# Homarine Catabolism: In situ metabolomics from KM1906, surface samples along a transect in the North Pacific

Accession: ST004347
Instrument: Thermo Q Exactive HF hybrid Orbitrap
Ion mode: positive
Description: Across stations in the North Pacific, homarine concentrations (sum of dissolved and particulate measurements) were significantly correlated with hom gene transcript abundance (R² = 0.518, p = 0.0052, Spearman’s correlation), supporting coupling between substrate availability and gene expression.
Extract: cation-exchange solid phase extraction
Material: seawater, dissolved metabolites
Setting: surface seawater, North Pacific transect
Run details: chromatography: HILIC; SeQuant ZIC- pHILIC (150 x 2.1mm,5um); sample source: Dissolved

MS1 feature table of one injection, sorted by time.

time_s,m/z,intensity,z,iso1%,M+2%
47,239.128,1.6e4,-,-,-
47,138.055,1.5e4,-,-,-
48,185.117,1.9e4,-,-,-
48,123.056,1.6e4,-,-,-
48,215.164,1.6e4,-,-,-
49,141.114,8.4e4,-,-,-
49,120.056,2.0e4,-,-,-
49,105.070,1.8e4,-,-,-
49,196.081,1.8e4,-,-,-
49,340.348,1.6e4,-,-,-
49,114.067,1.5e4,-,-,-
50,107.061,3.1e4,-,-,-
50,227.355,1.9e4,-,-,-
51,399.109,2.4e4,-,-,-
51,152.128,2.1e4,-,-,-
51,438.379,2.0e4,-,-,-
51,126.066,1.7e4,-,-,-
51,306.181,1.5e4,-,-,-
52,332.186,2.2e4,-,-,-
52,493.328,1.9e4,-,-,-
52,182.118,1.7e4,-,-,-
52,124.112,1.6e4,-,-,-
52,154.134,1.6e4,-,-,-
53,208.128,4.2e4,-,-,-
53,360.181,2.2e4,-,-,-
53,125.082,2.1e4,-,-,-
53,552.872,1.8e4,-,-,-
53,164.107,1.5e4,-,-,-
54,106.053,3.0e4,-,-,-
54,154.086,1.4e4,-,-,-
56,216.067,1.7e4,-,-,-
56,227.201,1.5e4,-,-,-
56,258.086,1.5e4,-,-,-
57,103.087,3.0e4,-,-,-
57,227.351,1.9e4,-,-,-
57,185.184,1.6e4,-,-,-
58,171.102,1.9e4,-,-,-
58,420.332,1.6e4,-,-,-
58,85.051,1.5e4,-,-,-
58,65.027,1.5e4,-,-,-
61,230.085,1.9e4,-,-,-
61,113.079,1.9e4,-,-,-
61,166.975,1.7e4,-,-,-
61,240.171,1.6e4,-,-,-
61,216.067,1.6e4,-,-,-
62,141.113,7.3e4,-,-,-
62,212.033,2.9e4,-,-,-
62,183.030,2.3e4,-,-,-
62,316.285,1.8e4,-,-,-
63,111.067,2.4e4,-,-,-
63,180.102,1.5e4,-,-,-
63,482.405,1.5e4,-,-,-
64,106.087,7.1e4,-,-,-
64,474.894,2.8e4,-,-,-
64,172.097,1.9e4,-,-,-
64,108.045,1.7e4,-,-,-
66,95.019,1.8e4,-,-,-
67,154.086,1.6e4,-,-,-
67,394.353,1.5e4,-,-,-
68,171.186,1.5e4,-,-,-
69,141.113,7.2e4,-,-,-
69,157.097,1.7e4,-,-,-
69,552.871,1.5e4,-,-,-
70,478.865,2.5e4,-,-,-
70,113.071,1.9e4,-,-,-
70,123.056,1.9e4,-,-,-
71,329.280,2.7e4,-,-,-
71,198.128,2.5e4,-,-,-
71,234.134,1.9e4,-,-,-
71,322.910,1.7e4,-,-,-
71,213.065,1.7e4,-,-,-
72,208.170,2.0e4,-,-,-
72,164.971,1.5e4,-,-,-
73,336.326,4.0e4,-,-,-
73,120.056,1.7e4,-,-,-
73,497.970,1.7e4,-,-,-
73,227.201,1.5e4,-,-,-
73,138.066,2.7e4,-,-,-
73,193.134,2.0e4,-,-,-
73,231.159,1.9e4,-,-,-
74,60.058,1.6e4,-,-,-
74,382.083,1.5e4,-,-,-
74,318.300,1.5e4,-,-,-
75,243.055,3.4e4,-,-,-
75,84.058,3.2e4,-,-,-
76,339.088,2.4e4,-,-,-
76,126.075,2.1e4,-,-,-
76,191.111,2.0e4,-,-,-
76,227.346,1.7e4,-,-,-
76,218.936,1.5e4,-,-,-
77,72.045,1.5e4,-,-,-
78,223.977,4.4e4,-,-,-
78,338.056,2.7e4,-,-,-
78,156.991,2.2e4,-,-,-
78,275.277,1.6e4,-,-,-
79,401.888,1.5e4,-,-,-
80,116.053,2.3e4,-,-,-
80,185.184,1.5e4,-,-,-
80,135.117,1.4e4,-,-,-
81,275.175,1.6e4,-,-,-
81,482.406,1.6e4,-,-,-
82,198.149,1.5e4,-,-,-
83,392.288,3.5e4,-,-,-
83,355.368,2.1e4,-,-,-
83,363.088,1.7e4,-,-,-
84,235.081,2.3e4,-,-,-
84,194.997,1.6e4,-,-,-
85,628.195,4.1e4,-,-,-
86,630.193,2.2e4,-,-,-
86,391.073,1.9e4,-,-,-
87,335.011,6.2e4,-,-,-
87,146.980,5.5e4,-,-,-
87,554.176,4.9e4,1,54,45
87,480.157,4.2e4,1,44,-
87,702.214,3.9e4,-,-,-
87,389.112,3.7e4,-,-,-
87,223.064,3.4e4,-,-,-
87,297.083,3.2e4,-,-,-
87,463.131,3.0e4,-,-,-
87,610.184,2.6e4,-,-,-
87,684.204,2.3e4,1,67,-
87,371.101,2.2e4,-,-,-
87,776.232,2.0e4,1,63,61
87,391.961,1.7e4,-,-,-
87,166.144,1.5e4,-,-,-
87,240.233,1.5e4,-,-,-
87,251.991,4.4e4,-,-,-
87,234.185,3.2e4,-,-,-
87,536.166,3.1e4,1,48,-
87,629.196,2.3e4,-,-,-
87,406.138,1.8e4,-,-,-
87,227.343,1.7e4,-,-,-
87,227.212,1.6e4,-,-,-
87,437.346,1.6e4,-,-,-
88,354.051,3.4e4,-,-,-
88,183.030,1.6e4,-,-,-
89,312.041,2.4e4,-,-,-
90,364.197,5.6e4,-,-,-
91,473.265,2.7e4,-,-,-
91,215.164,2.2e4,-,-,-
91,268.154,2.0e4,-,-,-
91,327.008,1.9e4,-,-,-
91,191.111,1.7e4,-,-,-
92,223.096,8.8e4,-,-,-
92,319.139,5.3e4,-,-,-
92,281.139,1.7e4,-,-,-
93,177.055,8.1e4,-,-,-
93,292.223,5.7e4,-,-,-
93,246.149,4.6e4,-,-,-
93,202.180,3.7e4,-,-,-
93,294.155,3.1e4,-,-,-
93,302.196,3.0e4,-,-,-
93,277.128,2.5e4,-,-,-
93,241.180,2.1e4,-,-,-
93,288.253,1.6e4,-,-,-
94,280.176,5.9e4,-,-,-
94,354.099,4.6e4,-,-,-
94,322.186,3.3e4,-,-,-
94,308.207,3.1e4,-,-,-
94,249.185,3.0e4,-,-,-
94,228.105,2.7e4,-,-,-
94,328.191,2.4e4,-,-,-
94,292.175,2.2e4,-,-,-
94,302.305,1.6e4,-,-,-
95,171.138,8.4e4,-,-,-
95,185.154,6.4e4,-,-,-
95,293.196,4.6e4,-,-,-
95,266.160,3.4e4,-,-,-
95,279.180,3.4e4,-,-,-
95,150.027,3.2e4,-,-,-
95,228.149,2.8e4,-,-,-
95,311.185,2.4e4,-,-,-
96,250.165,6.4e4,-,-,-
96,313.996,6.4e4,-,-,-
96,258.206,5.1e4,-,-,-
96,310.222,5.1e4,-,-,-
96,274.165,4.8e4,-,-,-
96,267.196,3.6e4,-,-,-
96,294.191,3.3e4,-,-,-
96,254.139,3.1e4,-,-,-
96,243.123,2.7e4,-,-,-
96,312.253,1.8e4,-,-,-
96,161.133,1.6e4,-,-,-
97,213.148,7.0e4,-,-,-
97,272.143,6.8e4,-,-,-
97,296.207,4.3e4,-,-,-
97,199.170,4.0e4,-,-,-
97,222.170,3.6e4,-,-,-
97,205.144,3.3e4,-,-,-
97,241.144,2.4e4,-,-,-
98,157.122,7.6e4,-,-,-
98,87.045,5.7e4,-,-,-
98,246.134,4.0e4,-,-,-
98,391.961,3.9e4,-,-,-
98,272.222,3.6e4,-,-,-
98,237.185,3.4e4,-,-,-
98,223.133,3.2e4,-,-,-
98,234.170,3.1e4,-,-,-
98,269.175,3.0e4,-,-,-
98,203.107,2.8e4,-,-,-
